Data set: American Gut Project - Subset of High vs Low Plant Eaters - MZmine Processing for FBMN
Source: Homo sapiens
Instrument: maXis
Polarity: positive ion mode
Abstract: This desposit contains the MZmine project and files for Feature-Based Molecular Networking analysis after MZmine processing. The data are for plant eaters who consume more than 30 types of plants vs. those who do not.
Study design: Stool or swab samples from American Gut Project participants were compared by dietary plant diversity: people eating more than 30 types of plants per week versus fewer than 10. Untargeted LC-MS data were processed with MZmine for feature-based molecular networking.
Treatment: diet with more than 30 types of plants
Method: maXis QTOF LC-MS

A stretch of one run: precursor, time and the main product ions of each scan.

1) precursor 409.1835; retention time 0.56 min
409.1830:100 407.1885:17 371.3610:1 349.1873:1 346.0313:1 339.2344:1 331.0505:1 327.0157:1 295.1337:1 283.8706:1 281.0042:1 279.2184:1 277.0900:1 243.0240:1 222.0558:1 191.0839:1 190.0462:1 188.0052:1 181.1252:1 162.9903:1 133.0860:1 96.0457:1

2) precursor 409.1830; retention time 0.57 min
409.1828:100 407.1888:16 407.1009:1 398.3344:1 357.2278:1 350.1901:2 349.1842:1 347.2122:1 343.0602:1 339.2157:1 327.1743:1 277.0707:1 238.1628:1 227.0402:1 218.0942:1 213.1048:1 207.0496:1 201.1061:1 189.0725:1 176.9146:1 128.0625:1 117.0651:1

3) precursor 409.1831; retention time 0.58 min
409.1834:100 407.1877:15 407.1231:1 359.2470:1 358.2380:1 357.2355:1 349.1827:2 333.0286:1

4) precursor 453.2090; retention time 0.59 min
453.2086:100 451.2118:16 451.1213:2 450.7045:1 426.1305:1 418.2167:1 416.1376:1 393.2108:2 393.1656:1 346.8310:1 339.1940:1 288.0882:1 281.9996:1 261.0481:1 259.1664:1 239.0260:1 226.0789:1 204.0903:1 166.0830:1 162.9977:1 146.0704:1 125.0609:1

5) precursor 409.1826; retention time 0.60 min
409.1841:100 407.1902:24 407.1553:4 377.1505:1 350.1862:2 350.1438:2 349.1949:2 344.9093:1 342.1813:1 339.2210:2 324.0514:1 314.9736:1 308.1232:1 283.1768:1 279.9252:1 277.0980:1 263.0115:1 213.0382:1 167.0908:1 152.0703:1 146.0208:1 84.0391:1

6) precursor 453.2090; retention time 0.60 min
453.2080:100 451.2155:14 451.1652:1 451.1316:1 410.7264:1 409.1702:1 407.1840:1 404.9930:1 394.2170:1 393.2100:3 364.7481:1 341.2267:1 293.0705:1 291.0205:1 276.9633:1 268.7577:1 251.0906:1 231.0877:1 207.0198:1 171.1424:1 151.9772:1 149.1034:1

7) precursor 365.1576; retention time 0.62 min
365.1578:100 363.2685:3 363.1637:41 363.1176:2 358.2500:1 339.2362:1 337.2078:3 321.2281:2 321.1313:3 307.1613:2 305.1624:6 302.6807:2 290.1037:1 233.9265:2 205.0820:1 191.1166:2 163.0588:1 141.0607:2 134.0627:2 131.0628:2 113.0971:2 107.0826:1

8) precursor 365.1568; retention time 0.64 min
365.1569:100 363.1633:47 339.2195:4 337.2234:2 321.1953:2 321.1169:3 320.1280:2 314.0616:2 303.1426:3 299.1007:3 282.0767:2 272.0710:3 254.1324:2 227.1907:2 218.1302:2 205.0856:3 199.0488:2 187.0643:2 186.1010:3 152.0735:2 140.0695:6 86.0962:2

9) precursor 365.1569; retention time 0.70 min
365.1564:100 363.1622:56 363.1007:3 343.1386:3 339.2221:5 327.3497:3 321.1216:3 306.1580:3 305.1566:9 303.8807:3 300.8858:2 290.0481:2 268.0165:2 259.9475:2 257.1068:4 248.1844:3 185.0797:3 171.0932:2 157.0773:3 145.0186:3 136.0495:3 133.0829:2

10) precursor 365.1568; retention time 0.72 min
365.1584:100 363.1621:49 363.0743:2 341.0396:2 337.2026:4 321.1240:4 305.1554:6 288.1469:2 263.1069:3 242.1127:3 240.0860:3 231.0672:3 228.1171:2 224.0896:3 207.0527:2 181.0387:3 179.0123:2 138.0540:2 129.0714:3 128.9880:3 127.1161:3 109.0256:3

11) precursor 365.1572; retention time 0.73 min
365.1551:100 363.4058:2 363.1631:55 358.0748:3 347.1542:2 339.2251:3 337.2097:2 301.9750:2 294.9854:2 265.0553:2 254.0310:2 213.1293:2 193.0471:2 173.0956:3 171.1333:3 169.1319:2 169.1034:2 162.0888:2 157.0549:2 156.0755:2 135.0411:2 122.0728:2

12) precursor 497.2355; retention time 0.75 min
497.2382:100 495.2424:13 438.2379:2 437.2360:2 431.0969:3 405.2059:2 397.8581:2 389.4726:3 372.0330:4 358.2215:2 295.0695:2 287.1505:2 282.0720:2 259.0765:2 258.1085:3 243.1842:2 221.0309:2 181.0373:2 132.1013:2 131.0886:2 82.0416:3 81.0323:3

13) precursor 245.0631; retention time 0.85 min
245.0609:100 241.1651:16 239.0372:12 228.0733:13 226.1192:14 225.8849:9 222.0122:12 221.0638:6 216.9674:10 215.1346:11 207.1470:17 205.0440:14 203.0253:7 198.1354:7 187.1146:12 141.0986:11 140.9240:7 117.9715:8 114.0715:11 87.0561:12 85.0984:13 83.0864:10

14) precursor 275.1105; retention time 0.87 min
275.1106:100 273.0858:7 258.1613:5 258.1310:7 257.2529:6 251.0263:11 247.0147:5 229.9454:8 221.0303:6 217.1134:5 215.8960:7 213.0266:8 199.0028:9 188.0849:6 186.1285:8 174.1075:6 171.0131:5 163.0286:6 134.9902:7 126.0629:6 98.9787:7 97.0650:7

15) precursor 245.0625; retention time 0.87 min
245.0626:100 227.0948:8 226.0682:7 216.0839:7 212.7563:3 210.1407:8 205.0383:5 198.0237:8 187.1017:6 185.0901:6 169.0237:9 166.0029:7 155.0671:3 139.0071:9 134.0078:6 132.1007:7 119.0869:7 118.0808:11 100.0764:9 84.0786:8

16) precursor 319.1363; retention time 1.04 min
319.1382:100 301.0695:12 290.1494:12 276.1577:14 257.1414:28 256.2355:13 246.0139:12 232.8872:12 232.8182:12 231.0998:9 230.1100:11 201.1065:14 187.1375:13 185.1361:14 183.0079:15 181.0368:14 178.1730:19 171.0292:18 170.1210:13 161.1297:10 133.0719:13 86.0976:12

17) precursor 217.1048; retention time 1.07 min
217.1026:100 215.0950:4 207.0546:4 182.1039:5 170.9628:5 153.0222:7 151.9408:7 121.0661:3 113.9684:5 97.1013:5 95.0849:4 84.9588:4

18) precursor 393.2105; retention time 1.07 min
393.2092:100 376.9756:5 376.9186:4 363.8513:6 363.7277:5 362.2884:6 355.2191:4 350.0109:5 349.1952:4 342.2523:4 326.0668:6 325.2077:6 268.9448:5 268.8378:4 239.2383:6 213.0449:6 182.0806:6 177.0387:4 149.0246:7 134.9770:5 122.9622:5 113.9609:4

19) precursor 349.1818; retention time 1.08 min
349.1805:100 347.0977:4 345.6681:5 333.1936:4 332.2080:4 307.2666:4 291.1170:4 288.1584:4 275.1360:4 259.1187:4 253.8511:3 251.0811:7 247.0988:4 227.2031:6 219.8764:3 204.0623:3 188.0692:5 184.0300:5 175.0288:5 169.1384:5 95.0916:5 81.0693:6

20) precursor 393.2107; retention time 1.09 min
393.2075:100 376.1524:4 361.2819:5 358.8845:6 347.1998:6 345.1610:4 343.1802:5 330.1814:4 323.8800:5 317.1806:4 301.0499:4 294.0036:4 269.0770:7 267.2667:4 224.0660:4 219.1046:5 214.0460:5 191.8829:5 149.0207:7 142.9800:5 131.0065:4 127.9969:4

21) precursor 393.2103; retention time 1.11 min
393.2115:100 377.2073:5 347.1877:9 345.1949:5 335.1801:4 329.1793:6 322.2197:5 312.9987:5 288.1629:4 275.2956:6 271.0948:7 258.0864:4 249.0617:5 179.0462:5 165.0043:6 164.1157:6 157.9905:4 151.0322:4 149.0219:20 137.1270:4 121.0772:4 107.0845:5

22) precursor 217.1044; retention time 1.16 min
217.1006:100 215.0837:11 185.0805:15 182.1059:8 176.0927:7 171.0583:8 170.0883:8 161.9977:4 148.0828:8 142.0516:7 111.0559:11 104.0679:5 99.0406:6

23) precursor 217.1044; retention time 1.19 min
217.1027:100 201.0202:12 199.0973:8 176.0403:13 165.9936:5 155.9883:11 144.0791:10 134.0255:4 134.0037:14 133.9353:6 129.9713:11 124.0195:11 113.9645:8 102.0551:12

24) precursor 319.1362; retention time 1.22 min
319.1393:100 317.2103:19 303.1400:15 300.2604:12 266.2518:16 263.1336:14 261.0533:20 255.2307:30 253.9866:16 244.0658:20 243.1341:14 239.0266:13 216.1229:13 193.0893:12 189.0389:15 184.9937:10 183.9490:14 172.9924:5 163.1478:15 161.0343:13 141.1033:10

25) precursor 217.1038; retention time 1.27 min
217.1017:100 200.1603:7 199.1327:7 189.0625:10 165.0298:11 161.0070:10 155.9820:10 131.9747:10 121.0615:10 109.0989:9 99.0421:8 93.0679:11 91.0533:14

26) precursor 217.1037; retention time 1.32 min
217.1044:100 185.1175:5 181.9918:4 181.1031:10 174.1142:13 142.0557:9 114.0914:7 107.0802:8 99.0443:11 84.9615:11 81.0698:6

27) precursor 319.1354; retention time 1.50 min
319.1369:100 317.2074:12 317.1251:16 314.9249:11 297.1202:14 293.1526:16 273.9965:17 273.0138:18 265.0847:11 259.0670:19 258.0361:13 255.0147:13 242.9536:12 241.0785:11 234.0643:13 228.9405:20 224.0902:15 203.0640:12 194.1934:11 164.0691:19 163.0833:18 145.1007:11

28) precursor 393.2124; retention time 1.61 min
393.2110:100 391.0822:4 370.2048:4 354.0794:4 349.1763:9 347.1915:5 346.9302:5 329.1552:7 327.1613:5 323.1358:4 285.1627:5 251.0854:6 250.0733:8 243.1307:4 203.0796:5 181.0402:6 173.9830:4 150.9936:5 149.0245:4 146.0643:6 121.0299:4 115.9794:5

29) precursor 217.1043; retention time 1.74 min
217.1038:100 215.0871:9 210.9436:6 203.8885:7 199.0556:12 198.1878:5 183.0434:9 182.0515:14 174.1892:6 170.9644:8 144.0861:9 134.0084:7 128.0325:8 118.0362:13

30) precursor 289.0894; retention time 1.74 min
289.0870:100 287.1310:8 287.0962:10 284.9225:10 271.2339:10 271.1275:8 270.1071:5 243.1685:8 231.0804:11 227.2073:20 222.8379:7 221.9538:16 215.0286:11 213.9940:9 199.1483:10 187.1110:11 156.0989:10 140.0291:10 101.9643:7 98.9771:10 95.0844:8 86.0573:11

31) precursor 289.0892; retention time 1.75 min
289.0869:100 287.1464:17 283.9148:8 270.1777:8 266.9062:8 264.9149:11 262.9158:10 232.9726:10 227.2049:11 227.0992:6 221.9669:12 203.9698:11 163.0274:5 150.0987:16 146.0929:11

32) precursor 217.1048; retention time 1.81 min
217.1055:100 212.0860:26 191.0263:13 175.9377:10 170.9858:11 152.1618:16 144.0778:13 98.9727:13

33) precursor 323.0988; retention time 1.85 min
323.0982:12 321.1470:55 319.1121:10 304.1657:12 303.1385:19 293.2918:12 278.1059:19 277.0955:100 263.2378:14 235.1652:10 210.0513:11 207.0557:30 199.0446:10 187.0249:12 181.0369:11 174.1053:14 162.9884:16 149.1292:15 145.0170:15 124.9918:10 110.9738:12 81.0706:10

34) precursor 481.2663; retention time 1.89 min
481.2617:100 461.2947:16 349.0589:4 341.2383:7 339.2365:9 334.0877:7 319.0621:6 303.2592:8 303.0237:10 299.1775:7 290.1016:5 281.0941:10 271.9704:4 249.1022:7 236.0600:6 227.1976:5 217.0296:7 195.0626:4 186.0023:6 181.1352:6 177.8659:4 133.0892:9

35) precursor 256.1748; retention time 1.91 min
239.1489:100 233.9452:13 233.0758:10 222.9448:11 221.1352:11 215.2185:13 214.9204:10 213.9287:30 213.0424:12 209.1481:12 196.1310:11 189.0410:13 185.9909:13 183.1120:12 181.9945:11 181.1193:11 175.0083:12 174.1083:13 134.1050:14 133.0846:54 117.0885:12 89.0577:61

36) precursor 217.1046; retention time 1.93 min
217.1041:100 210.1125:7 192.9542:6 177.0010:7 175.9724:7 174.9701:5 157.0742:5 154.9835:6 144.0791:21 113.9611:9 99.0794:17 96.9918:10

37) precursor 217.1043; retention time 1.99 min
217.1035:100 200.0200:7 194.9464:9 185.0918:11 183.0133:8 176.9462:3 174.9925:8 145.0857:6 108.0889:14 84.0790:10

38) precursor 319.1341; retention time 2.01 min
319.1328:100 317.0902:10 317.0520:10 295.1030:9 277.1324:7 272.9837:11 272.0493:12 265.2530:14 258.1128:12 254.1442:7 248.9104:12 230.1055:8 222.9843:10 198.0693:10 192.9131:16 175.0981:8 152.9971:11 144.1001:12 135.1112:6 122.0589:10 87.0428:15 85.1060:13

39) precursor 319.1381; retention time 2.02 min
319.1354:100 317.2213:19 317.1570:10 303.1871:12 303.1432:12 274.1097:10 270.8997:9 261.1302:11 245.1281:9 214.0885:12 208.0935:9 201.1236:11 175.1117:9 171.1349:9 161.0137:11 158.0134:11 155.0664:11 145.1064:11 139.0848:11 116.9836:12 105.0665:9 85.0948:12

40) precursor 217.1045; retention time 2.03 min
217.1038:100 214.2522:9 193.0059:9 164.9909:10 144.0806:12 84.9545:11

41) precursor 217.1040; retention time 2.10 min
217.1013:100 212.0220:8 199.1069:11 198.1037:9 197.9240:9 194.9457:9 189.0143:6 184.9660:13 175.0115:8 173.1073:10 152.9548:10 147.9680:6 147.1191:6 144.0789:22 113.9627:9 109.1029:10 84.9608:8

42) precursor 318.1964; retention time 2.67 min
178.1138:3 177.1118:21 155.0976:7 146.0940:5 142.0893:3 134.0885:7 133.0851:70 124.0798:20 111.0721:5 107.0691:4 102.0667:20 90.0622:8 89.0585:100 87.0432:5 80.0536:23

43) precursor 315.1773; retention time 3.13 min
315.1778:100 313.1694:6 311.6634:4 289.1549:4 271.1434:8 261.1105:5 239.1179:4 213.2121:7 213.1130:4 212.2021:7 185.1322:4 175.1318:5 151.0569:5 133.0622:6 131.0813:6 129.0544:4 121.1021:4 118.0846:4 114.0626:4 91.0501:4 88.0757:5 81.0678:4

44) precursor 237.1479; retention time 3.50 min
237.1473:100 219.1703:7 218.1870:8 217.8570:12 195.1386:13 183.0319:11 178.1244:13 177.1269:11 167.9117:12 163.1461:5 163.0906:11 161.0928:9 153.0873:8 136.1120:9 131.1087:11 111.0784:10 110.0736:18 107.0854:17 84.0821:14 81.0672:9

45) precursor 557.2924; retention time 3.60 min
557.2914:100 555.2914:6 555.2408:17 554.3476:3 440.6731:3 355.2578:3 312.1464:2 255.1582:3 243.1258:3 241.1828:4 232.1234:4 187.1025:3 182.1149:2 171.1362:5 136.1013:3 133.0850:7 129.0673:3 99.0422:3 95.0833:2 95.0495:3 89.0611:6 87.0421:4

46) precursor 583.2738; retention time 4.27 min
583.2728:100 581.2933:77 580.2849:3 524.2534:3 523.2590:7 521.2725:7 461.2487:3 401.2305:3 341.2096:2 201.1646:4 173.1309:3 171.1371:16 159.1149:4 145.1017:4 133.0870:4 131.0856:3 121.1014:3 119.0853:4 117.0692:2 89.0587:2 87.0426:6 81.0683:3

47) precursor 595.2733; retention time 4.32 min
595.2751:100 593.2795:6 592.3467:5 535.2568:13 415.2114:31 357.2367:7 355.1856:6 269.2115:18 231.1754:7 225.1768:5 173.1355:6 171.1385:5 159.1146:8 148.1184:5 133.0847:7 131.0834:5 129.0660:7 119.0832:8 117.0667:5 98.9827:6 89.0581:13 81.0697:12

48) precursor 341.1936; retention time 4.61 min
341.1934:100 339.2920:6 303.2306:8 271.0625:7 238.1285:6 200.2095:7 197.1076:6 186.2184:7 184.2057:5 177.1314:11 177.1142:8 177.0871:5 160.1012:5 145.1014:5 137.1297:5 131.0849:7 125.0584:6 107.0801:6 105.0647:5 101.0568:6 93.0699:11 79.0549:7

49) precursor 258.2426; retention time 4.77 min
258.2426:100 241.2376:2 240.2345:15 231.2480:3 230.2472:30 212.2343:1 188.1188:1 155.9195:1 148.9876:1 83.0825:1

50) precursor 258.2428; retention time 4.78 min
258.2427:100 241.2381:1 240.2336:13 240.0549:1 231.2534:2 230.2480:26 228.2289:1 212.2370:2 181.2265:1 90.0531:1 85.1013:1

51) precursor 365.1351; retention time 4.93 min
365.1371:100 363.2293:7 305.1798:3 301.2558:2 243.1189:3 243.0937:4 240.0942:3 211.1319:3 199.1749:3 192.8265:3 185.1001:3 184.1206:4 179.1294:3 167.0007:3 163.0986:3 152.9710:3 151.0774:3 149.0256:3 119.0903:3 105.0287:2 99.0451:4 86.0910:3

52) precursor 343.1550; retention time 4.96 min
341.2158:9 307.2281:2 298.3103:6 241.0857:2 199.0451:4 180.1343:3 179.0428:2 171.0065:3 169.0296:2 164.0779:14 163.0758:100 143.0668:3 141.1282:3 107.0835:3 106.0347:8 105.0327:73 97.0968:2 95.0494:2 87.0419:2 77.0370:5

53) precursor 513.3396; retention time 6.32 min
513.3383:100 438.2822:1 382.2212:1 369.2242:1 333.2766:1 255.2292:1 172.1400:1 109.1003:1

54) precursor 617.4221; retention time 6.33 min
617.4230:100 615.4053:3 614.4656:2 614.4230:4 376.3324:2 315.2999:3 313.2850:3 227.1974:2 177.1134:3 171.1391:2 149.1349:2 145.0996:2 133.0949:4 121.1006:5 117.0891:4 117.0545:4 115.0747:2 105.0693:3 95.0863:2 93.0685:2 89.0585:3 81.0689:3

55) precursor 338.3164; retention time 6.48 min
338.3156:100 336.3014:10 336.2588:3 303.3110:2 269.3055:18 268.3005:86 224.1384:2 168.0302:2 128.0612:2 126.0636:2 124.0457:2 114.0634:2

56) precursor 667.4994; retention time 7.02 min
665.4244:19 605.4045:2 545.3807:2 485.3647:3 311.2949:4 299.2846:2 298.2818:20 297.2793:100 283.2625:13 177.1109:4 133.0849:11 89.0591:8

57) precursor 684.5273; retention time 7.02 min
684.5288:19 668.4978:3 667.4969:7 312.2989:2 311.2927:5 299.2856:4 298.2820:21 297.2797:100 284.2656:3 283.2642:14 265.1657:2 227.1998:5 221.1403:3 177.1117:11 175.1367:3 133.0845:13 117.0901:4 89.0592:18 83.0849:2

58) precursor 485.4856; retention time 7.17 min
485.4862:100 483.4680:2 482.4733:1 421.3198:1 376.3912:1 359.7544:1 333.2622:1 312.3623:1 311.3610:11 283.2289:1 227.2537:1 177.2069:1 177.1492:2 166.1259:1 131.1007:1 124.1063:1 115.0673:1 113.0626:1 107.1043:2 89.0787:2 83.1027:2 81.0873:1

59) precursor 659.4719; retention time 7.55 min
659.4713:100 657.4567:37 656.4460:1 375.2050:1 313.3017:1 312.2980:2 311.2956:2 199.1735:1 89.0593:1

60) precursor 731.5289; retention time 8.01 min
731.5281:100 729.5139:52 341.3316:1 340.3302:4 339.3265:2

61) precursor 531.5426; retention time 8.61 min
531.5438:21 528.6299:4 511.6197:7 510.6185:10 363.3108:4 346.2978:3 345.2961:38 291.2722:13 274.2635:2 273.2556:11 272.3301:3 125.1626:3 123.0417:23 111.1459:5 109.1286:3 107.0228:3 106.0301:2 105.0267:100 97.1264:9 85.1222:17 83.1056:6 77.0242:6

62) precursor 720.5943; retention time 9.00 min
720.5980:47 311.2946:9 309.2788:6 283.2638:11 257.2364:2 256.2352:16 255.2316:93 228.2045:14 227.2006:100 200.1738:3 199.1687:16 171.1378:10

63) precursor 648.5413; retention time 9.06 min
648.5502:13 645.4573:3 311.9247:2 311.2950:11 284.2726:4 283.2638:18 271.2287:2 256.2360:13 255.2323:82 228.2044:9 227.2010:100 200.1745:4 199.1720:17 184.1754:2 171.1376:9 147.1162:2 95.0828:2
